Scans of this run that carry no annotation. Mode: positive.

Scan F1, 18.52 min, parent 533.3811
460.251 <100> / 516.355 <82> / 404.225 <66> / 403.238 <25> / 239.087 <24> /
459.270 <22> / 225.010 <21> / 221.102 <16> / 299.057 <13> / 194.958 <13> /
149.005 <10> / 166.963 <9> / 515.445 <8> / 477.148 <7> / 72.984 <5> /
102.093 <5> / 497.347 <5> / 473.375 <5> / 295.105 <4> / 226.933 <4> /
369.284 <4> / 382.330 <4> / 90.942 <4> / 95.031 <3> / 251.000 <3> /
517.173 <3> / 339.149 <2> / 348.006 <2> / 133.055 <2> / 123.045 <2> /
83.071 <2> / 347.090 <2> / 442.435 <2> / 284.074 <2> / 361.390 <2> /
474.128 <2>

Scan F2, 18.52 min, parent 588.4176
516.221 <100> / 74.025 <100> / 460.269 <83> / 404.183 <57> / 459.327 <28> /
571.440 <24> / 403.165 <24> / 75.062 <23> / 553.408 <23> / 442.245 <19> /
515.350 <16> / 403.496 <15> / 88.085 <15> / 571.900 <15> / 184.219 <14> /
85.037 <13> / 516.628 <13> / 498.356 <12> / 351.167 <12> / 277.251 <11> /
441.254 <9> / 71.022 <9> / 339.285 <9> / 497.381 <9> / 363.377 <8> /
248.993 <8> / 527.540 <8> / 315.259 <8> / 185.173 <8> / 163.084 <8> /
95.112 <7> / 458.826 <6> / 491.272 <6> / 362.993 <6> / 487.397 <6> /
543.613 <6>

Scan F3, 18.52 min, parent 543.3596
487.288 <100> / 431.201 <61> / 342.278 <26> / 104.130 <22> / 341.337 <21> /
343.407 <13> / 525.285 <11> / 133.020 <11> / 484.113 <11> / 375.031 <11> /
484.500 <8> / 469.359 <8> / 184.159 <8> / 340.329 <7> / 111.030 <6> /
389.096 <6> / 485.504 <6> / 281.184 <5> / 342.678 <5> / 124.087 <5> /
413.063 <5> / 68.963 <5> / 510.623 <5> / 109.082 <5> / 515.404 <4> /
105.139 <4> / 273.152 <4> / 291.066 <4> / 67.060 <4> / 441.323 <4> /
391.396 <4> / 285.203 <4> / 525.738 <4> / 347.077 <4> / 315.962 <4> /
81.086 <3>

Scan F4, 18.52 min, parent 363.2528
149.016 <100> / 251.000 <70> / 56.957 <64> / 202.153 <31> / 123.126 <28> /
307.143 <27> / 81.056 <25> / 102.058 <23> / 345.341 <21> / 95.068 <17> /
216.123 <17> / 327.248 <15> / 184.188 <15> / 135.095 <14> / 84.016 <11> /
143.044 <11> / 121.112 <10> / 66.996 <9> / 97.012 <9> / 109.132 <9> /
137.102 <8> / 303.359 <7> / 159.079 <7> / 71.041 <7> / 243.048 <7> /
69.020 <6> / 83.064 <6> / 89.052 <6> / 144.926 <6> / 195.087 <6> /
217.054 <6> / 85.103 <6> / 151.002 <6> / 346.175 <6> / 203.044 <6> /
57.952 <5>

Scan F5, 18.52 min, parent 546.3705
487.310 <100> / 104.090 <77> / 184.069 <43> / 515.312 <24> / 403.196 <18> /
409.424 <14> / 459.391 <11> / 133.164 <10> / 159.056 <10> / 146.935 <9> /
529.366 <9> / 89.090 <8> / 528.399 <8> / 291.159 <8> / 247.161 <5> /
341.343 <5> / 70.993 <5> / 185.164 <4> / 119.019 <3> / 472.134 <3> /
164.998 <3> / 405.389 <3> / 122.964 <3> / 441.364 <3> / 86.978 <3> /
177.097 <3> / 85.051 <3> / 308.084 <2> / 410.033 <2> / 163.077 <2> /
135.161 <2> / 488.083 <2> / 121.063 <2> / 359.182 <2> / 357.083 <2> /
111.019 <2>

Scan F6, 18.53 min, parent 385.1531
227.012 <100> / 225.021 <65> / 223.037 <44> / 331.117 <41> / 241.060 <37> /
149.000 <28> / 226.026 <27> / 221.152 <26> / 91.051 <26> / 299.018 <23> /
167.039 <23> / 72.993 <20> / 239.063 <19> / 301.138 <19> / 228.984 <19> /
169.041 <17> / 297.087 <16> / 240.071 <15> / 327.136 <14> / 275.074 <14> /
358.763 <13> / 150.975 <12> / 300.809 <12> / 56.999 <12> / 95.119 <11> /
123.071 <11> / 369.318 <11> / 315.137 <10> / 368.991 <10> / 245.908 <9> /
107.105 <9> / 81.028 <8> / 215.026 <8> / 297.856 <8> / 83.065 <8> /
222.083 <8>

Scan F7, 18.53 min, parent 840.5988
183.947 <100> / 118.942 <55> / 133.151 <24> / 185.036 <20> / 754.257 <17> /
590.523 <17> / 633.688 <15> / 319.201 <14> / 306.024 <13> / 449.435 <13> /
123.067 <12> / 85.106 <12> / 616.577 <11> / 216.084 <11> / 520.078 <11> /
602.209 <10> / 683.247 <10> / 85.996 <10> / 423.150 <10> / 657.715 <10> /
308.255 <10> / 367.409 <10> / 373.243 <10> / 347.191 <9> / 728.077 <9> /
247.105 <9> / 568.432 <8> / 618.485 <8> / 235.176 <8> / 802.608 <8> /
597.002 <8> / 319.801 <8> / 202.770 <8> / 612.206 <7> / 666.883 <7> /
725.470 <7>

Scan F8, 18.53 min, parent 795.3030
489.975 <100> / 184.025 <53> / 69.032 <44> / 612.602 <33> / 252.024 <32> /
112.045 <29> / 531.234 <25> / 123.045 <22> / 97.073 <19> / 651.611 <19> /
702.130 <18> / 328.068 <17> / 154.192 <16> / 83.037 <16> / 109.071 <15> /
228.187 <15> / 282.281 <14> / 221.066 <13> / 236.051 <13> / 168.062 <13> /
628.560 <13> / 81.035 <12> / 266.091 <12> / 533.951 <12> / 148.854 <12> /
379.362 <11> / 180.117 <11> / 411.371 <11> / 85.997 <10> / 658.093 <10> /
172.909 <10> / 537.322 <9> / 102.070 <9> / 631.671 <9> / 492.949 <9> /
140.042 <9>

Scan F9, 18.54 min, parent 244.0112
83.110 <100> / 54.933 <85> / 72.937 <27> / 159.996 <25> / 111.952 <8> /
84.975 <7> / 215.819 <7> / 170.067 <6> / 216.224 <6> / 188.089 <6> /
226.061 <6> / 102.097 <5> / 144.011 <5> / 97.110 <5> / 198.040 <4> /
57.084 <4> / 162.993 <4> / 113.995 <4> / 131.914 <4> / 103.012 <3> /
123.040 <3> / 181.060 <3> / 70.911 <3> / 173.048 <3> / 234.022 <3> /
229.096 <3> / 158.014 <3> / 81.038 <3> / 146.112 <3> / 162.008 <3> /
121.027 <3> / 191.114 <2> / 130.000 <2> / 68.975 <2> / 111.083 <2> /
67.088 <2>

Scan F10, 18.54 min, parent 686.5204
381.363 <100> / 549.479 <67> / 327.196 <58> / 571.574 <54> / 431.091 <10> /
360.873 <9> / 265.219 <8> / 429.130 <7> / 95.121 <7> / 355.037 <7> /
184.032 <6> / 175.115 <5> / 109.067 <5> / 73.055 <5> / 193.232 <5> /
123.104 <4> / 549.999 <4> / 359.035 <4> / 380.949 <4> / 135.099 <4> /
572.106 <4> / 66.992 <4> / 149.041 <3> / 102.026 <3> / 357.140 <3> /
285.022 <3> / 356.786 <3> / 570.481 <3> / 91.005 <3> / 239.042 <3> /
151.074 <2> / 223.001 <2> / 228.953 <2> / 225.104 <2> / 326.756 <2> /
97.128 <2>

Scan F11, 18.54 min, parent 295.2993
225.014 <100> / 73.001 <22> / 91.058 <20> / 227.036 <17> / 57.005 <8> /
228.912 <4> / 95.079 <3> / 221.177 <3> / 81.058 <2> / 69.067 <2> /
97.107 <2> / 239.187 <2> / 137.060 <2> / 109.059 <2> / 83.005 <2> /
133.070 <2> / 85.083 <2> / 71.045 <2> / 161.061 <1> / 249.168 <1> /
148.999 <1> / 277.020 <1> / 193.226 <1> / 226.039 <1> / 175.130 <1> /
58.938 <1> / 185.086 <1> / 208.968 <1> / 151.074 <1> / 222.177 <1>

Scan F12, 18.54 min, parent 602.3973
88.125 <100> / 444.414 <6> / 455.272 <6> / 459.363 <4> / 202.003 <4> /
441.255 <4> / 584.406 <4> / 329.050 <3> / 439.385 <3> / 403.280 <3> /
515.348 <2> / 313.268 <2> / 99.063 <2> / 315.153 <2> / 133.077 <2> /
269.125 <2> / 411.400 <2> / 473.152 <2> / 97.972 <2> / 131.989 <2> /
159.173 <2> / 426.519 <1> / 383.735 <1> / 511.393 <1> / 427.404 <1> /
539.258 <1> / 541.584 <1> / 401.213 <1> / 490.155 <1> / 295.185 <1> /
301.242 <1> / 499.460 <1> / 506.200 <1> / 167.140 <1> / 461.455 <1> /
445.372 <1>

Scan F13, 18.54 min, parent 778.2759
184.072 <100> / 302.182 <27> / 85.998 <11> / 147.003 <7> / 490.117 <5> /
81.106 <4> / 490.952 <4> / 69.007 <4> / 97.074 <4> / 504.748 <3> /
154.138 <3> / 98.133 <3> / 237.183 <3> / 597.584 <3> / 182.077 <3> /
82.982 <3> / 145.156 <3> / 762.392 <3> / 126.101 <3> / 721.718 <2> /
253.188 <2> / 252.138 <2> / 85.111 <2> / 546.858 <2> / 95.976 <2> /
258.053 <2> / 284.080 <2> / 141.939 <2> / 597.957 <2> / 575.724 <2> /
546.148 <2> / 140.129 <2> / 586.429 <2> / 722.151 <2> / 259.114 <2> /
287.147 <2>

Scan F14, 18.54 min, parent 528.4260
184.034 <100> / 104.067 <62> / 339.312 <53> / 493.495 <41> / 229.143 <40> /
88.059 <20> / 510.420 <16> / 109.083 <10> / 133.052 <8> / 155.093 <8> /
85.117 <8> / 345.395 <7> / 511.520 <6> / 387.212 <5> / 83.023 <4> /
86.105 <4> / 245.286 <4> / 89.042 <4> / 95.008 <4> / 327.226 <4> /
67.036 <4> / 328.078 <3> / 80.994 <3> / 185.235 <3> / 339.867 <3> /
475.305 <3> / 457.300 <3> / 257.969 <3> / 433.504 <3> / 474.822 <3> /
123.050 <3> / 492.113 <3> / 58.997 <2> / 475.763 <2> / 301.118 <2> /
100.072 <2>

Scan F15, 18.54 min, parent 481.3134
104.114 <100> / 422.277 <81> / 184.046 <62> / 341.357 <49> / 89.044 <40> /
283.152 <34> / 133.044 <28> / 464.307 <18> / 95.050 <15> / 177.005 <13> /
85.018 <13> / 426.072 <12> / 421.275 <11> / 122.995 <11> / 465.538 <10> /
168.106 <9> / 428.376 <9> / 151.029 <8> / 139.040 <8> / 436.305 <8> /
56.908 <8> / 62.022 <7> / 447.257 <7> / 446.385 <6> / 221.235 <6> /
81.011 <6> / 124.991 <6> / 426.439 <6> / 102.127 <5> / 239.070 <5> /
68.985 <5> / 391.422 <5> / 429.325 <5> / 447.816 <5> / 97.004 <5> /
86.992 <4>

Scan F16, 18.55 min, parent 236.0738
219.074 <100> / 95.080 <47> / 141.003 <41> / 56.991 <31> / 180.143 <26> /
179.101 <14> / 81.077 <12> / 55.964 <11> / 104.989 <10> / 57.958 <10> /
104.076 <9> / 133.085 <8> / 76.937 <8> / 201.149 <7> / 108.989 <7> /
66.968 <6> / 121.121 <5> / 221.179 <5> / 83.065 <5> / 159.088 <5> /
124.082 <4> / 120.107 <4> / 171.079 <3> / 144.970 <3> / 136.978 <3> /
95.971 <3> / 175.174 <3> / 135.933 <2> / 71.042 <2> / 147.116 <2> /
68.944 <2> / 190.174 <2> / 131.131 <2> / 111.130 <2> / 114.065 <2> /
79.075 <2>

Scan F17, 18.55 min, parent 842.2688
684.174 <100> / 782.163 <41> / 824.246 <23> / 712.242 <23> / 598.069 <23> /
842.262 <22> / 584.777 <17> / 125.030 <15> / 626.077 <12> / 585.201 <12> /
249.283 <11> / 754.197 <9> / 556.942 <8> / 698.041 <8> / 570.170 <8> /
611.933 <8> / 726.110 <7> / 627.959 <7> / 612.345 <7> / 583.966 <6> /
670.174 <6> / 612.805 <6> / 700.112 <6> / 714.288 <6> / 656.042 <6> /
655.099 <5> / 686.352 <5> / 626.952 <5> / 796.373 <5> / 768.088 <5> /
291.091 <4> / 193.100 <4> / 740.258 <4> / 570.877 <3> / 183.927 <3> /
599.143 <3>

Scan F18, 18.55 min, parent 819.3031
299.301 <100> / 263.185 <78> / 280.320 <77> / 83.119 <60> / 95.026 <54> /
109.030 <43> / 281.174 <40> / 235.220 <38> / 81.062 <30> / 184.016 <29> /
151.127 <27> / 137.162 <26> / 165.140 <21> / 225.130 <20> / 133.081 <20> /
163.088 <20> / 125.127 <20> / 189.174 <19> / 179.160 <18> / 149.033 <18> /
135.087 <17> / 85.060 <16> / 120.996 <16> / 324.336 <15> / 181.101 <14> /
175.183 <14> / 111.094 <12> / 193.102 <11> / 306.135 <10> / 253.266 <9> /
547.119 <9> / 126.926 <9> / 125.935 <9> / 784.468 <9> / 467.468 <9> /
113.026 <8>

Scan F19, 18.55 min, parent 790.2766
266.277 <100> / 312.278 <69> / 268.229 <33> / 294.251 <24> / 276.163 <24> /
95.125 <18> / 140.083 <11> / 168.137 <10> / 98.109 <9> / 126.120 <9> /
112.092 <9> / 81.101 <8> / 154.085 <8> / 184.039 <8> / 250.221 <8> /
182.167 <7> / 196.191 <5> / 210.237 <5> / 123.064 <4> / 194.078 <4> /
111.125 <4> / 121.004 <4> / 249.254 <3> / 233.154 <3> / 97.089 <3> /
83.092 <3> / 180.115 <3> / 135.049 <3> / 137.063 <2> / 69.002 <2> /
70.999 <2> / 772.445 <2> / 151.109 <2> / 224.265 <2> / 163.094 <2> /
149.112 <2>

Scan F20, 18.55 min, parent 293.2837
122.976 <100> / 101.041 <59> / 56.925 <32> / 149.021 <26> / 237.085 <18> /
71.026 <17> / 109.124 <15> / 197.048 <15> / 95.083 <15> / 69.059 <14> /
97.085 <14> / 153.105 <12> / 275.181 <12> / 139.115 <11> / 81.052 <11> /
135.129 <11> / 107.075 <10> / 181.051 <10> / 83.028 <10> / 121.051 <10> /
223.139 <9> / 85.024 <8> / 93.099 <8> / 125.028 <8> / 111.034 <7> /
102.050 <7> / 251.166 <7> / 202.088 <6> / 191.111 <6> / 247.051 <6> /
55.046 <5> / 145.042 <5> / 151.096 <5> / 59.003 <5> / 179.202 <5> /
219.176 <5>

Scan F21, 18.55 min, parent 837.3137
340.388 <100> / 184.114 <96> / 308.371 <69> / 123.110 <37> / 81.039 <35> /
96.979 <35> / 95.076 <35> / 121.030 <32> / 216.004 <31> / 139.184 <30> /
83.028 <29> / 137.016 <28> / 134.988 <27> / 109.060 <25> / 284.217 <23> /
211.995 <23> / 150.997 <21> / 181.927 <19> / 149.096 <19> / 119.010 <17> /
125.994 <17> / 224.189 <17> / 526.396 <17> / 507.380 <16> / 355.264 <15> /
325.702 <15> / 550.393 <15> / 133.039 <15> / 296.962 <14> / 595.440 <14> /
185.026 <14> / 359.347 <14> / 634.429 <13> / 716.082 <13> / 174.855 <13> /
201.966 <13>

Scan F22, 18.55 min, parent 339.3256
283.167 <100> / 56.983 <37> / 97.054 <26> / 69.038 <25> / 95.094 <21> /
83.025 <21> / 81.041 <18> / 71.046 <16> / 109.027 <15> / 321.285 <12> /
123.111 <11> / 54.913 <10> / 111.110 <10> / 85.027 <10> / 135.178 <7> /
175.020 <6> / 66.958 <6> / 133.067 <5> / 143.077 <5> / 93.021 <5> /
303.336 <5> / 227.133 <5> / 124.985 <5> / 149.070 <4> / 201.156 <4> /
147.084 <4> / 171.041 <4> / 106.981 <4> / 177.152 <4> / 265.248 <4> /
163.089 <3> / 127.048 <3> / 209.128 <3> / 155.104 <3> / 137.065 <3> /
199.098 <3>

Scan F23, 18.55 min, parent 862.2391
238.239 <100> / 284.326 <40> / 240.213 <34> / 248.133 <16> / 154.138 <14> /
168.189 <12> / 266.257 <11> / 95.008 <11> / 126.068 <9> / 182.190 <8> /
98.117 <8> / 140.065 <7> / 284.016 <7> / 81.061 <6> / 112.136 <6> /
205.158 <5> / 184.119 <5> / 123.060 <5> / 121.123 <5> / 109.083 <4> /
100.079 <4> / 111.058 <4> / 149.180 <4> / 201.097 <3> / 82.969 <3> /
150.988 <2> / 679.451 <2> / 96.948 <2> / 615.061 <2> / 647.749 <2> /
426.950 <2> / 102.141 <2> / 84.031 <2> / 284.860 <2> / 844.238 <2> /
196.198 <2>

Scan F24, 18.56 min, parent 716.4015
119.037 <100> / 184.018 <47> / 490.221 <23> / 156.092 <19> / 133.103 <18> /
83.025 <12> / 616.378 <10> / 672.154 <10> / 177.199 <10> / 212.145 <9> /
203.037 <9> / 195.135 <8> / 121.036 <8> / 368.331 <8> / 417.309 <7> /
520.217 <7> / 69.012 <7> / 450.672 <6> / 534.081 <6> / 459.158 <6> /
471.275 <6> / 94.979 <5> / 259.242 <5> / 617.015 <5> / 260.007 <5> /
327.251 <5> / 538.978 <5> / 80.980 <5> / 563.360 <4> / 238.150 <4> /
699.349 <4> / 302.983 <4> / 646.342 <4> / 85.014 <4> / 111.081 <4> /
384.911 <4>

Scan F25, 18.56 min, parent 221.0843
149.000 <100> / 72.985 <25> / 91.071 <21> / 93.065 <13> / 208.984 <9> /
75.015 <9> / 181.107 <7> / 57.019 <6> / 177.165 <6> / 121.014 <6> /
95.086 <5> / 135.024 <4> / 44.912 <4> / 163.005 <4> / 107.130 <4> /
68.974 <3> / 195.045 <3> / 74.034 <3> / 111.115 <3> / 176.819 <3> /
109.141 <3> / 92.027 <3> / 139.043 <3> / 123.134 <3> / 97.079 <3> /
83.117 <3> / 54.897 <3> / 81.090 <2> / 105.074 <2> / 89.055 <2> /
167.103 <2> / 147.056 <2> / 164.932 <2> / 208.163 <2> / 70.972 <2> /
119.078 <2>

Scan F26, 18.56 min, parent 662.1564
184.081 <100> / 80.986 <83> / 537.944 <71> / 619.916 <54> / 495.847 <54> /
510.913 <47> / 123.093 <42> / 411.660 <35> / 426.843 <34> / 468.937 <29> /
67.030 <23> / 453.967 <23> / 202.132 <22> / 524.813 <22> / 166.079 <20> /
482.848 <15> / 425.853 <9> / 383.781 <8> / 577.893 <7> / 467.785 <7> /
83.100 <7> / 427.494 <6> / 399.707 <6> / 468.402 <6> / 426.247 <6> /
509.591 <6> / 355.665 <5> / 412.181 <5> / 141.062 <5> / 78.907 <5> /
98.125 <5> / 560.901 <5> / 440.690 <4> / 410.436 <4> / 496.396 <4> /
95.029 <4>

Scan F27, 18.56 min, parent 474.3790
245.171 <100> / 401.192 <28> / 101.032 <18> / 457.203 <12> / 119.039 <12> /
94.966 <12> / 66.985 <8> / 195.215 <8> / 60.032 <8> / 439.298 <7> /
83.071 <7> / 327.295 <7> / 123.123 <6> / 55.003 <6> / 113.087 <6> /
158.913 <5> / 111.017 <5> / 456.348 <5> / 84.986 <5> / 151.029 <5> /
397.180 <5> / 129.019 <5> / 285.103 <4> / 337.171 <4> / 56.961 <4> /
260.073 <4> / 418.174 <4> / 81.065 <3> / 362.113 <3> / 71.036 <3> /
333.085 <3> / 345.213 <3> / 103.043 <3> / 109.038 <3> / 74.014 <3> /
216.218 <3>

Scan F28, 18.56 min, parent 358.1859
99.000 <100> / 100.026 <37> / 341.184 <34> / 57.011 <18> / 81.013 <16> /
73.053 <14> / 54.940 <13> / 90.997 <13> / 270.134 <12> / 95.092 <12> /
238.000 <10> / 176.916 <10> / 225.148 <9> / 121.075 <9> / 226.176 <9> /
303.256 <8> / 83.035 <7> / 85.063 <7> / 325.008 <7> / 109.126 <7> /
135.038 <7> / 123.155 <7> / 71.056 <6> / 302.949 <5> / 343.028 <5> /
323.244 <5> / 284.707 <5> / 106.955 <4> / 191.209 <4> / 313.209 <4> /
149.124 <4> / 178.180 <4> / 207.205 <4> / 228.822 <4> / 97.049 <4> /
161.167 <4>

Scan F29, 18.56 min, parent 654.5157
581.267 <100> / 637.323 <77> / 311.239 <69> / 339.292 <61> / 525.234 <17> /
133.043 <7> / 513.196 <6> / 238.111 <6> / 601.421 <5> / 311.690 <5> /
583.819 <5> / 123.115 <5> / 608.272 <4> / 583.361 <4> / 581.986 <3> /
146.981 <3> / 465.394 <3> / 185.083 <3> / 97.049 <3> / 94.903 <3> /
393.222 <3> / 619.355 <3> / 428.402 <3> / 594.468 <3> / 472.177 <3> /
468.919 <2> / 74.044 <2> / 347.381 <2> / 392.869 <2> / 177.117 <2> /
298.344 <2> / 88.050 <2> / 479.467 <2> / 535.825 <2> / 580.175 <2> /
638.194 <2>

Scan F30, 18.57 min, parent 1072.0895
490.040 <100> / 490.942 <98> / 533.878 <53> / 491.321 <28> / 534.231 <26> /
534.800 <17> / 909.465 <11> / 298.293 <8> / 887.098 <7> / 519.550 <6> /
667.712 <6> / 880.847 <5> / 406.957 <5> / 739.663 <5> / 618.870 <5> /
522.986 <4> / 551.220 <4> / 222.153 <4> / 492.151 <4> / 311.965 <4> /
242.302 <4> / 108.031 <3> / 930.663 <3> / 343.081 <3> / 301.849 <3> /
461.527 <3> / 535.379 <3> / 538.379 <3> / 482.931 <3> / 822.952 <3> /
862.688 <3> / 654.946 <3> / 177.001 <3> / 379.335 <3> / 646.479 <3> /
638.679 <3>

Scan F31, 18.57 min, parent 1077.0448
223.092 <100> / 508.054 <90> / 670.206 <83> / 1020.640 <77> / 683.360 <73> /
282.072 <70> / 908.397 <68> / 848.014 <61> / 482.205 <60> / 506.493 <58> /
700.690 <57> / 133.034 <50> / 427.007 <49> / 463.845 <46> / 595.286 <44> /
104.099 <43> / 519.388 <42> / 582.305 <41> / 520.014 <41> / 973.468 <41> /
83.988 <40> / 640.771 <40> / 133.983 <37> / 292.862 <36> / 702.649 <35> /
593.961 <32> / 295.208 <31> / 993.121 <31> / 899.000 <31> / 809.584 <31> /
835.306 <30> / 793.696 <28> / 784.090 <28> / 576.084 <28> / 420.005 <27> /
837.260 <27>

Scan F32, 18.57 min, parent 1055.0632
490.014 <100> / 491.067 <99> / 535.015 <11> / 534.308 <4> / 491.671 <3> /
535.422 <2> / 489.485 <2> / 523.127 <2> / 441.974 <2> / 469.908 <1> /
387.326 <1> / 125.936 <1> / 927.014 <1> / 714.100 <1> / 502.480 <1> /
358.951 <1>

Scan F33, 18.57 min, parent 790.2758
267.225 <100> / 313.273 <80> / 266.182 <69> / 312.318 <49> / 269.228 <34> /
295.241 <27> / 276.208 <26> / 277.343 <25> / 95.056 <24> / 81.022 <19> /
294.229 <18> / 268.244 <15> / 108.971 <13> / 196.020 <13> / 98.093 <11> /
126.100 <11> / 154.101 <10> / 95.956 <10> / 169.203 <10> / 184.053 <9> /
140.999 <8> / 250.239 <8> / 183.058 <8> / 84.041 <8> / 773.114 <7> /
112.088 <7> / 110.106 <7> / 182.144 <7> / 120.985 <7> / 69.031 <7> /
155.069 <7> / 210.127 <7> / 137.063 <7> / 97.000 <6> / 251.164 <6> /
233.110 <6>

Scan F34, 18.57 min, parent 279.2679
148.967 <100> / 57.018 <16> / 83.030 <5> / 95.067 <5> / 81.051 <4> /
87.077 <4> / 97.065 <4> / 69.048 <4> / 111.124 <3> / 125.147 <3> /
120.993 <3> / 67.023 <2> / 176.993 <2> / 71.050 <2> / 109.059 <2> /
135.151 <2> / 54.972 <2> / 181.181 <2> / 59.000 <2> / 195.102 <2> /
261.193 <2> / 209.103 <2> / 166.830 <1> / 123.068 <1> / 85.097 <1> /
167.181 <1> / 223.090 <1>

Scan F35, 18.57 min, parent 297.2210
227.026 <100> / 225.086 <41> / 54.905 <32> / 56.967 <26> / 91.011 <25> /
72.961 <23> / 81.097 <23> / 83.046 <21> / 97.088 <20> / 133.064 <19> /
68.990 <19> / 95.108 <17> / 226.073 <16> / 279.246 <15> / 228.978 <15> /
282.969 <15> / 241.212 <14> / 71.072 <14> / 281.021 <13> / 135.089 <12> /
111.103 <11> / 121.163 <10> / 85.117 <9> / 109.018 <9> / 199.210 <9> /
213.076 <9> / 93.030 <8> / 185.042 <8> / 159.037 <7> / 149.027 <7> /
75.003 <6> / 251.175 <6> / 181.099 <6> / 183.224 <6> / 209.041 <6> /
201.214 <6>

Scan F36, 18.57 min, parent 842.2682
684.172 <100> / 769.242 <66> / 685.079 <53> / 713.290 <46> / 584.948 <45> /
685.404 <41> / 183.924 <38> / 598.828 <37> / 712.147 <32> / 783.277 <31> /
825.235 <30> / 585.935 <30> / 755.421 <29> / 613.144 <29> / 613.991 <27> /
683.788 <25> / 825.559 <22> / 701.329 <21> / 641.125 <19> / 573.110 <19> /
292.151 <19> / 88.076 <19> / 699.883 <19> / 600.120 <18> / 570.938 <18> /
668.241 <18> / 714.090 <17> / 642.508 <17> / 482.020 <17> / 556.914 <16> /
727.523 <15> / 747.337 <15> / 125.872 <15> / 697.962 <15> / 263.265 <15> /
699.305 <14>

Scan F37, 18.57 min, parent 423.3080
423.313 <100> / 341.358 <54> / 340.324 <19> / 165.088 <9> / 405.268 <6> /
95.050 <5> / 367.447 <5> / 367.146 <5> / 284.126 <4> / 355.277 <4> /
109.110 <4> / 80.946 <4> / 283.319 <3> / 363.293 <3> / 395.267 <3> /
56.935 <3> / 311.017 <3> / 339.345 <2> / 123.125 <2> / 149.099 <2> /
405.705 <2> / 135.110 <2> / 341.930 <2> / 189.123 <2> / 202.147 <2> /
71.048 <2> / 101.973 <2> / 92.949 <2> / 83.057 <2> / 186.977 <2> /
97.100 <2> / 255.014 <2> / 132.975 <2> / 141.940 <1> / 297.230 <1> /
125.041 <1>

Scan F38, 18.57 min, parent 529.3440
184.065 <100> / 104.138 <73> / 511.427 <19> / 417.254 <6> / 473.277 <6> /
86.052 <5> / 346.340 <3> / 258.093 <2> / 494.345 <1> / 267.027 <1> /
60.029 <1>

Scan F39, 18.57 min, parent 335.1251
233.211 <100> / 149.028 <88> / 95.100 <49> / 85.107 <41> / 317.281 <35> /
177.069 <31> / 202.087 <30> / 81.011 <30> / 109.114 <26> / 57.024 <24> /
123.097 <23> / 68.983 <22> / 120.971 <21> / 293.223 <18> / 102.099 <17> /
97.132 <16> / 83.066 <16> / 111.132 <15> / 299.274 <14> / 84.097 <13> /
66.947 <12> / 279.004 <12> / 137.055 <12> / 125.026 <11> / 89.086 <11> /
107.136 <11> / 93.030 <11> / 184.145 <9> / 135.030 <9> / 150.903 <9> /
251.042 <9> / 275.289 <8> / 265.170 <8> / 227.149 <8> / 147.021 <7> /
90.953 <7>

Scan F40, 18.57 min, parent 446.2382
99.074 <100> / 359.979 <89> / 358.960 <33> / 73.006 <26> / 91.029 <25> /
148.985 <17> / 203.081 <17> / 166.982 <16> / 342.006 <14> / 335.208 <13> /
119.157 <12> / 102.069 <10> / 150.049 <9> / 92.040 <8> / 205.018 <8> /
73.917 <8> / 56.949 <8> / 123.154 <7> / 167.903 <7> / 269.114 <7> /
202.185 <6> / 81.036 <6> / 203.940 <6> / 226.013 <6> / 390.224 <6> /
285.099 <6> / 225.056 <6> / 184.058 <5> / 299.185 <5> / 139.046 <5> /
341.038 <5> / 326.138 <5> / 185.084 <4> / 134.995 <4> / 140.109 <4> /
71.105 <4>

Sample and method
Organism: Homo sapiens
Acquired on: Orbitrap Eclipse
Method: MS/MS in quadrupole linear ion trap
Material: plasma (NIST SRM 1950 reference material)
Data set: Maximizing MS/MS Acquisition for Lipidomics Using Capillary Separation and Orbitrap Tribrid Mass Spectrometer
